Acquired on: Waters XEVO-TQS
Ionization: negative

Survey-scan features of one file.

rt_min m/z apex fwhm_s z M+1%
8.50 136.627 1.4e7 8 - -
8.50 226.790 1.4e7 39 - -
8.50 226.726 1.4e7 63 - -
8.50 226.982 1.4e7 49 - -
8.50 226.854 1.4e7 57 - -
8.50 224.421 1.4e7 35 - -
8.50 226.598 1.4e7 20 - -
8.50 461.584 1.3e7 18 - -
8.50 249.522 1.2e7 65 - -
8.53 283.203 1.3e8 8 - -
8.53 283.139 1.3e8 8 - -
8.53 283.075 1.3e8 8 - -
8.53 283.267 1.3e8 8 - -
8.53 155.967 2.7e7 110 - -
8.53 460.879 2.1e7 20 - -
8.53 460.943 1.8e7 18 - -
8.53 461.455 1.7e7 18 - -
8.53 224.997 1.5e7 59 - -
8.53 225.061 1.4e7 43 - -
8.53 461.520 1.3e7 18 - -
8.53 340.958 1.2e7 43 - -
8.56 147.130 1.2e7 77 - -
8.56 147.001 1.2e7 61 - -
8.60 178.700 6.0e7 84 - -
8.60 156.031 2.5e7 133 - -
8.60 157.440 1.9e7 104 - -
8.63 461.007 2.1e7 20 - -
8.63 157.504 1.9e7 139 - -
8.63 247.409 1.9e7 63 - -
8.63 495.196 1.7e7 16 - -
8.63 495.260 1.5e7 10 - -
8.63 495.132 1.4e7 20 - -
8.67 505.056 3.3e7 8 - -
8.67 505.120 3.0e7 8 - -
8.67 505.184 3.0e7 8 - -
8.67 505.312 3.0e7 8 - -
8.67 505.376 2.9e7 8 - -
8.67 505.248 2.8e7 10 - -
8.67 504.992 2.7e7 10 - -
8.67 505.504 2.7e7 10 - -
